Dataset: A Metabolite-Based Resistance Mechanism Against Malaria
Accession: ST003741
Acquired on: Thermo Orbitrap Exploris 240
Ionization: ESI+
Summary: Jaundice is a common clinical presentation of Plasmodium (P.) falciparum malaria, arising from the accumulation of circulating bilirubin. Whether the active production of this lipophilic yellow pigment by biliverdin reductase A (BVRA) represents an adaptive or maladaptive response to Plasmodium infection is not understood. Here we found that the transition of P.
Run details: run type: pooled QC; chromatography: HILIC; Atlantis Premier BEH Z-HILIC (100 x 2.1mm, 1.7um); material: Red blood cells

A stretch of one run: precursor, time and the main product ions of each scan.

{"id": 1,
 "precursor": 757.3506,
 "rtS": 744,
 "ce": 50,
 "mz": [84.0809, 86.0961, 110.0713, 124.9748, 203.9871, 278.9625],
 "intensity": [747, 571, 1000, 409, 431, 475]}

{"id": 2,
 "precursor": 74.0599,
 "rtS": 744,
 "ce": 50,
 "mz": [46.0650, 74.0602],
 "intensity": [1000, 78]}

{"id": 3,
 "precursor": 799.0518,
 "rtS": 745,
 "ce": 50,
 "mz": [84.0805, 94.5921, 110.0713, 197.8118, 204.6910],
 "intensity": [812, 452, 1000, 444, 488]}

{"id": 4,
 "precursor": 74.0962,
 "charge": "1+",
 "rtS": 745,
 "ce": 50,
 "mz": [46.0650, 74.0964],
 "intensity": [107, 1000]}

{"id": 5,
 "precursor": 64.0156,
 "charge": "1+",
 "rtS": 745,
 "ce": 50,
 "mz": [42.5143, 52.5623],
 "intensity": [1000, 938]}

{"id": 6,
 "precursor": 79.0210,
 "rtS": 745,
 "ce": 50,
 "mz": [57.5045, 79.0211],
 "intensity": [166, 1000]}

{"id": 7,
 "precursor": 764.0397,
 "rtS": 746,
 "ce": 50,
 "mz": [127.2032, 136.0614, 257.7070, 261.0692, 745.6920],
 "intensity": [535, 1000, 598, 547, 535]}

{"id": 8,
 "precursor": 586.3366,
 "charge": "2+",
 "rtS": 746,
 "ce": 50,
 "mz": [173.8913, 251.0489, 660.4085],
 "intensity": [838, 789, 1000]}

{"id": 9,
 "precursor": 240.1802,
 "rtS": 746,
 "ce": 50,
 "mz": [53.8082, 142.7457],
 "intensity": [1000, 932]}

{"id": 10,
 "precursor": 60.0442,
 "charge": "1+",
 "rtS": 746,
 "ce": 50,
 "mz": [42.0338, 43.0178, 60.0443],
 "intensity": [15, 361, 1000]}

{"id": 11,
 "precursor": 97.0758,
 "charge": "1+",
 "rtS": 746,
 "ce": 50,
 "mz": [45.7907, 97.0758],
 "intensity": [111, 1000]}

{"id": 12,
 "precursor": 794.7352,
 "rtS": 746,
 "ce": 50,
 "mz": [139.2001, 152.2206, 279.3501],
 "intensity": [852, 746, 1000]}

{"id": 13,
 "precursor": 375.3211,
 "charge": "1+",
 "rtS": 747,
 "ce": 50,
 "mz": [63.4955, 78.8066, 96.0690, 131.4690, 244.5755],
 "intensity": [767, 870, 871, 901, 1000]}

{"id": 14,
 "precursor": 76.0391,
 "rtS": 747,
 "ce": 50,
 "mz": [54.8403, 62.8405],
 "intensity": [887, 1000]}

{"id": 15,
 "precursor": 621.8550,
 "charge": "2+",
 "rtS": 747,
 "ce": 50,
 "mz": [162.3029, 226.1563, 304.2807, 850.4604],
 "intensity": [895, 975, 1000, 904]}

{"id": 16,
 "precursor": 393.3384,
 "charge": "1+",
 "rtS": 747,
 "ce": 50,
 "mz": [136.7533, 163.9989, 169.3730, 218.0502, 322.2532, 333.6085],
 "intensity": [282, 272, 288, 277, 1000, 312]}

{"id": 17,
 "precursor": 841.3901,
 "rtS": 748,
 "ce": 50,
 "mz": [619.7303, 767.4394],
 "intensity": [897, 1000]}

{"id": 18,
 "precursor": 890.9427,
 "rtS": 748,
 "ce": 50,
 "mz": [408.7179, 498.9190],
 "intensity": [1000, 909]}

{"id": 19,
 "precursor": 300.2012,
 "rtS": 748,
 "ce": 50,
 "mz": [55.4654, 79.3524, 122.1450, 123.8571],
 "intensity": [935, 914, 1000, 968]}

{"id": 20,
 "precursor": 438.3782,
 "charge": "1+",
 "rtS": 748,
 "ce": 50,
 "mz": [68.1507, 72.7409, 79.7138, 84.5401, 93.2172, 94.4871, 185.3704],
 "intensity": [779, 819, 961, 888, 897, 1000, 803]}

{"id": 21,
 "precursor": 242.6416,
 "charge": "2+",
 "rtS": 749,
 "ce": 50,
 "mz": [58.0651, 67.0541, 70.0287, 70.0652, 74.0235, 84.0807, 85.0650, 88.0392, 98.0780, 99.0079, 116.0346, 128.1069, 134.0447, 153.6120, 176.1236, 185.1281, 195.1483, 197.6451, 222.1603, 233.6371, 234.1287, 240.1705, 242.6422, 306.2172, 324.2297, 334.2141, 351.2389, 369.2495],
 "intensity": [592, 240, 51, 45, 216, 1000, 55, 720, 131, 69, 82, 138, 225, 261, 56, 310, 116, 117, 56, 73, 86, 625, 388, 413, 46, 96, 214, 248]}

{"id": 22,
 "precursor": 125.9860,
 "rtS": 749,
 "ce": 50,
 "mz": [57.9155, 84.9600, 108.0446],
 "intensity": [753, 880, 1000]}

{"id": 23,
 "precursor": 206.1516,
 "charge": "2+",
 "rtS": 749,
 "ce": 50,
 "mz": [58.0651, 62.1840, 70.0652, 70.0828, 84.0809, 86.9102, 113.6646, 122.1737, 161.5665, 189.8524, 206.1521, 279.3052, 307.6750, 395.0361],
 "intensity": [424, 167, 349, 167, 224, 153, 160, 149, 175, 167, 1000, 159, 149, 160]}

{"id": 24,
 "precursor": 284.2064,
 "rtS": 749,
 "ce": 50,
 "mz": [88.8704, 126.9176, 128.6499, 192.3206, 201.5495, 202.7338],
 "intensity": [854, 811, 854, 824, 842, 1000]}

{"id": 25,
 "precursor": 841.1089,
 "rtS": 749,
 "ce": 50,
 "mz": [772.4198],
 "intensity": [1000]}

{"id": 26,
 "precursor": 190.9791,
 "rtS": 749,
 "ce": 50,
 "mz": [55.4681, 57.4715, 70.7118, 71.6729, 72.5739, 169.7926],
 "intensity": [884, 896, 845, 837, 929, 1000]}

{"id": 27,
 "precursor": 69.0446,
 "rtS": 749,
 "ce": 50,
 "mz": [53.4000, 56.5903, 58.9101, 59.6576, 69.0446],
 "intensity": [111, 124, 106, 132, 1000]}

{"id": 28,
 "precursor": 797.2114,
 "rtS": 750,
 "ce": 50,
 "mz": [797.0463, 1790.9141],
 "intensity": [1000, 884]}

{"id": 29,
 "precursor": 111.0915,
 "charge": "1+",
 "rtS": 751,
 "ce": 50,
 "mz": [70.0651, 111.0916],
 "intensity": [202, 1000]}

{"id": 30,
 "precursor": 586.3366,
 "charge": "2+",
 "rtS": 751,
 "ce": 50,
 "mz": [152.1212, 197.4720, 838.9728, 1046.5803],
 "intensity": [838, 946, 900, 1000]}

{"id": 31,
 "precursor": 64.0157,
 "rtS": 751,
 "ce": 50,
 "mz": [52.3542],
 "intensity": [1000]}

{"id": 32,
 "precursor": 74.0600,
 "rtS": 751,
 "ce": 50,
 "mz": [46.0651, 74.0601],
 "intensity": [1000, 48]}

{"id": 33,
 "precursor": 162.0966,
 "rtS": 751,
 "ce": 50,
 "mz": [61.0248, 63.5798, 69.3781, 109.6489, 114.3543, 114.3655, 115.0883, 151.7326],
 "intensity": [322, 366, 379, 349, 312, 348, 1000, 307]}

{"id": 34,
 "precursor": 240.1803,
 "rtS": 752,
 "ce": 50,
 "mz": [70.0965, 143.8951, 186.9929, 191.8221],
 "intensity": [895, 1000, 965, 901]}

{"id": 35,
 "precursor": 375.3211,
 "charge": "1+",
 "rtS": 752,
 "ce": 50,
 "mz": [55.7313, 83.5408, 92.3873, 96.9863, 137.4471, 228.4339, 291.8209],
 "intensity": [712, 641, 643, 672, 616, 1000, 703]}

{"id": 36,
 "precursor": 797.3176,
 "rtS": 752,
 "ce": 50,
 "mz": [411.8493, 417.6274, 456.4709, 472.3679, 503.2715, 520.2790, 529.0151, 541.9231, 564.2617, 609.1721, 610.3528, 679.6796, 680.2468, 683.9588, 759.9465, 774.9511],
 "intensity": [730, 737, 909, 740, 1000, 780, 863, 706, 786, 758, 789, 875, 950, 710, 797, 889]}

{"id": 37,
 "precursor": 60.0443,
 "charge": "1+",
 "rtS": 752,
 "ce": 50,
 "mz": [42.0337, 42.3869, 43.0178, 60.0443],
 "intensity": [22, 12, 370, 1000]}

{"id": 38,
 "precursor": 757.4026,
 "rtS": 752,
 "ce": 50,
 "mz": [647.8288],
 "intensity": [1000]}

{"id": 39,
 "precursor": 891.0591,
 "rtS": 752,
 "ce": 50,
 "mz": [767.4378],
 "intensity": [1000]}

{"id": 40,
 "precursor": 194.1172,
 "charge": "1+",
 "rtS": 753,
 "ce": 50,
 "mz": [44.9590, 58.0652, 107.0492, 135.0441, 194.1171],
 "intensity": [95, 325, 283, 1000, 629]}

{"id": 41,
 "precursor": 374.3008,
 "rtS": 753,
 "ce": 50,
 "mz": [53.1587, 60.9347, 79.3823, 84.3326, 86.3455, 119.9672, 130.2753],
 "intensity": [866, 820, 813, 747, 938, 866, 1000]}

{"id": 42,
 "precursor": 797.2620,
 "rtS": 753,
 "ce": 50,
 "mz": [1054.5983, 1905.0710],
 "intensity": [983, 1000]}

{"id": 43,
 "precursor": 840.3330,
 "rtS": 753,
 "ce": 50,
 "mz": [94.4279, 110.0713, 290.3843],
 "intensity": [262, 1000, 280]}

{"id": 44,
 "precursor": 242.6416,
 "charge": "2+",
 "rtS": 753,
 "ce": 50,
 "mz": [58.0650, 61.1830, 67.0542, 67.5654, 74.0237, 84.0807, 88.0391, 134.0461, 153.6128, 158.7040, 167.7758, 185.1284, 195.1498, 240.1720, 242.6425, 306.2180, 351.2398, 369.2513, 391.0740],
 "intensity": [696, 160, 230, 162, 195, 1000, 743, 350, 265, 146, 143, 231, 267, 626, 280, 383, 240, 255, 170]}

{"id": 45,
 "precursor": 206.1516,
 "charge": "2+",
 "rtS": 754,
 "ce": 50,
 "mz": [50.9249, 58.0651, 66.2715, 70.0653, 78.0131, 79.4687, 84.0809, 128.1052, 135.5334, 206.1523],
 "intensity": [164, 356, 138, 181, 127, 126, 328, 126, 141, 1000]}

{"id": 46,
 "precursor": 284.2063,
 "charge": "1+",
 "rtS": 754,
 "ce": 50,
 "mz": [53.3466, 53.3609, 54.7644, 56.1777, 60.5460, 94.0635, 117.6008, 192.8083],
 "intensity": [970, 916, 903, 917, 1000, 990, 939, 905]}

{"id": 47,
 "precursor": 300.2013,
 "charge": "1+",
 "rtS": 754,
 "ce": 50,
 "mz": [54.2150, 96.6103, 164.2990, 178.1547, 190.5021, 238.9384, 240.1523, 243.6317],
 "intensity": [921, 827, 900, 908, 1000, 877, 940, 870]}

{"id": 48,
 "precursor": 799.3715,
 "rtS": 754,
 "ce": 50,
 "mz": [84.0807, 86.0963, 110.0713, 137.8815, 501.7177, 585.9764, 637.0904],
 "intensity": [773, 476, 1000, 277, 266, 302, 275]}

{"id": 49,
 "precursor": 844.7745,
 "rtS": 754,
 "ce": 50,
 "mz": [100.1168, 110.0714, 179.0053, 792.9620],
 "intensity": [316, 1000, 373, 423]}

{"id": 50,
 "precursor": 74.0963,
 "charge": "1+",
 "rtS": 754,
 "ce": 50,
 "mz": [46.0651, 74.0964],
 "intensity": [111, 1000]}

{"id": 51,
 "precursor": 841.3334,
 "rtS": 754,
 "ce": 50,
 "mz": [754.4714],
 "intensity": [1000]}
